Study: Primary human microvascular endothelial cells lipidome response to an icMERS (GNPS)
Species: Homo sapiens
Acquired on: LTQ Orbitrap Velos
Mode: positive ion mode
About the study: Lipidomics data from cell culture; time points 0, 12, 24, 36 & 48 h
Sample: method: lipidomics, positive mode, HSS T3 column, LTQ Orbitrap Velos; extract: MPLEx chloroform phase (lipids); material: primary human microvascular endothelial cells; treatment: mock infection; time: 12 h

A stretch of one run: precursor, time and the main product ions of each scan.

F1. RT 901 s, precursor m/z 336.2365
|peak|Ion m/z|Abund|
|:-:|:-:|:-:|
|1|109.110|2|
|2|123.072|2|
|3|128.136|2|
|4|142.176|2|
|5|147.135|3|
|6|149.126|2|
|7|151.178|3|
|8|198.253|4|
|9|212.256|3|
|10|221.226|3|
|11|224.230|4|
|12|226.260|3|
|13|240.253|4|
|14|252.318|4|
|15|255.317|2|
|16|273.198|13|
|17|277.276|3|
|18|278.283|2|
|19|280.255|7|
|20|290.362|2|
|21|291.334|11|
|22|292.316|2|
|23|300.297|2|
|24|301.323|36|
|25|302.217|2|
|26|318.285|28|
|27|319.323|100|
|28|319.940|3|

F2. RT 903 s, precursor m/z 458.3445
|peak|Ion m/z|Abund|
|:-:|:-:|:-:|
|1|93.070|3|
|2|103.038|40|
|3|119.050|2|
|4|121.064|72|
|5|133.085|89|
|6|135.080|3|
|7|147.080|15|
|8|149.095|5|
|9|163.111|4|
|10|165.090|98|
|11|177.112|18|
|12|182.120|1|
|13|191.105|3|
|14|209.117|38|
|15|227.127|10|
|16|233.189|3|
|17|247.205|32|
|18|254.973|1|
|19|261.115|1|
|20|271.153|11|
|21|277.215|6|
|22|291.231|44|
|23|291.284|1|
|24|315.179|100|
|25|329.157|3|
|26|335.261|2|
|27|440.315|2|
|28|441.320|9|

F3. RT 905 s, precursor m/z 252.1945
|peak|Ion m/z|Abund|
|:-:|:-:|:-:|
|1|92.029|49|
|2|95.085|67|
|3|97.101|72|
|4|109.101|84|
|5|111.117|71|
|6|113.879|55|
|7|121.102|75|
|8|123.116|87|
|9|124.120|54|
|10|150.132|56|
|11|154.073|55|
|12|164.142|100|
|13|164.153|59|
|14|178.158|95|
|15|217.195|84|
|16|234.040|90|
|17|234.122|69|
|18|234.151|83|
|19|234.219|89|

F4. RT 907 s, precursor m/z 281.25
|peak|Ion m/z|Abund|
|:-:|:-:|:-:|
|1|109.083|7|
|2|111.072|4|
|3|123.100|12|
|4|127.100|4|
|5|149.138|5|
|6|151.113|6|
|7|155.072|5|
|8|165.144|8|
|9|167.157|4|
|10|169.162|5|
|11|179.138|6|
|12|181.198|4|
|13|183.034|4|
|14|189.187|4|
|15|193.142|4|
|16|197.132|4|
|17|205.164|7|
|18|206.201|5|
|19|207.086|15|
|20|211.195|3|
|21|221.198|4|
|22|223.132|22|
|23|225.154|12|
|24|235.265|6|
|25|239.238|5|
|26|245.226|32|
|27|263.209|100|
|28|264.256|7|

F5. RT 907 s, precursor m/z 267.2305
|peak|Ion m/z|Abund|
|:-:|:-:|:-:|
|1|95.085|23|
|2|97.101|9|
|3|98.984|9|
|4|109.101|24|
|5|111.116|8|
|6|113.059|17|
|7|121.101|7|
|8|123.080|7|
|9|123.116|26|
|10|137.096|7|
|11|137.132|34|
|12|141.091|10|
|13|151.111|6|
|14|151.148|20|
|15|155.106|8|
|16|161.132|6|
|17|165.127|14|
|18|165.163|9|
|19|179.142|12|
|20|183.137|37|
|21|191.179|8|
|22|193.158|6|
|23|209.189|9|
|24|221.226|10|
|25|225.221|7|
|26|231.210|11|
|27|249.221|38|
|28|267.231|100|

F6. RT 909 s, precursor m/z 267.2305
|peak|Ion m/z|Abund|
|:-:|:-:|:-:|
|1|83.110|2|
|2|95.115|3|
|3|97.114|3|
|4|111.139|3|
|5|113.139|2|
|6|123.126|12|
|7|125.133|3|
|8|127.087|3|
|9|137.135|9|
|10|139.140|2|
|11|149.137|2|
|12|151.189|10|
|13|155.088|4|
|14|163.193|3|
|15|165.181|12|
|16|169.131|7|
|17|179.203|6|
|18|183.168|17|
|19|191.217|4|
|20|193.219|4|
|21|197.190|6|
|22|207.193|4|
|23|209.177|8|
|24|211.213|10|
|25|221.198|15|
|26|225.169|3|
|27|231.226|18|
|28|249.243|100|

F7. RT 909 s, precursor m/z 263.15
|peak|Ion m/z|Abund|
|:-:|:-:|:-:|
|1|71.076|1|
|2|123.135|15|
|3|135.133|12|
|4|137.114|7|
|5|139.114|2|
|6|149.163|13|
|7|151.125|10|
|8|153.184|1|
|9|161.066|5|
|10|165.102|9|
|11|167.137|2|
|12|175.134|25|
|13|179.229|17|
|14|187.171|1|
|15|189.112|8|
|16|191.117|4|
|17|192.205|2|
|18|203.234|3|
|19|205.154|8|
|20|207.080|23|
|21|217.206|6|
|22|219.281|4|
|23|221.282|4|
|24|227.206|2|
|25|235.165|3|
|26|244.293|2|
|27|245.244|100|

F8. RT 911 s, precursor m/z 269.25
|peak|Ion m/z|Abund|
|:-:|:-:|:-:|
|1|85.043|2|
|2|99.114|2|
|3|111.146|4|
|4|113.105|2|
|5|123.151|9|
|6|125.167|2|
|7|127.110|8|
|8|137.178|10|
|9|141.163|4|
|10|149.145|8|
|11|151.150|5|
|12|155.153|3|
|13|163.162|6|
|14|167.203|4|
|15|181.207|3|
|16|185.235|2|
|17|191.241|5|
|18|193.241|4|
|19|195.246|5|
|20|207.202|4|
|21|209.200|7|
|22|211.240|5|
|23|213.148|6|
|24|223.155|7|
|25|225.283|3|
|26|227.191|6|
|27|233.248|64|
|28|251.227|100|

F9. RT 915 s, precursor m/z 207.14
|peak|Ion m/z|Abund|
|:-:|:-:|:-:|
|1|56.996|17|
|2|71.072|3|
|3|97.104|4|
|4|101.136|6|
|5|107.102|6|
|6|109.128|33|
|7|111.142|8|
|8|123.072|53|
|9|133.153|6|
|10|136.066|4|
|11|137.080|51|
|12|147.073|10|
|13|149.138|39|
|14|151.139|70|
|15|161.162|15|
|16|163.051|23|
|17|165.143|32|
|18|178.072|2|
|19|188.169|2|
|20|189.146|100|

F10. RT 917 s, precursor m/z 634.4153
|peak|Ion m/z|Abund|
|:-:|:-:|:-:|
|1|147.059|2|
|2|165.102|3|
|3|175.116|1|
|4|177.114|1|
|5|191.049|3|
|6|209.138|2|
|7|233.204|2|
|8|235.109|12|
|9|253.109|2|
|10|255.161|2|
|11|277.217|14|
|12|279.137|5|
|13|291.230|1|
|14|303.245|2|
|15|321.282|8|
|16|323.131|2|
|17|335.306|1|
|18|341.244|1|
|19|367.227|1|
|20|491.410|2|
|21|505.267|18|
|22|522.440|1|
|23|529.453|1|
|24|573.479|1|
|25|574.510|1|
|26|599.403|1|
|27|617.439|100|

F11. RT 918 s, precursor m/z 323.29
|peak|Ion m/z|Abund|
|:-:|:-:|:-:|
|1|109.071|7|
|2|123.081|16|
|3|127.013|3|
|4|137.134|4|
|5|149.187|4|
|6|151.115|7|
|7|163.110|5|
|8|165.107|6|
|9|177.170|5|
|10|179.188|5|
|11|181.193|4|
|12|191.245|7|
|13|193.159|4|
|14|195.178|3|
|15|205.229|3|
|16|207.178|4|
|17|209.136|3|
|18|221.201|5|
|19|223.196|3|
|20|239.089|6|
|21|247.202|3|
|22|249.291|5|
|23|263.218|5|
|24|265.226|9|
|25|267.108|10|
|26|277.250|7|
|27|287.252|21|
|28|305.235|100|

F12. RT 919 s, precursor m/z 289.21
|peak|Ion m/z|Abund|
|:-:|:-:|:-:|
|1|135.107|6|
|2|149.163|10|
|3|151.127|4|
|4|163.151|6|
|5|165.110|7|
|6|171.143|6|
|7|173.169|3|
|8|175.174|3|
|9|177.175|6|
|10|187.152|5|
|11|189.189|5|
|12|191.125|13|
|13|201.216|5|
|14|203.124|5|
|15|205.145|14|
|16|215.130|12|
|17|217.219|4|
|18|219.149|13|
|19|227.248|6|
|20|229.233|8|
|21|231.119|9|
|22|233.093|24|
|23|243.200|14|
|24|245.181|4|
|25|247.238|5|
|26|253.229|7|
|27|261.213|10|
|28|271.210|100|
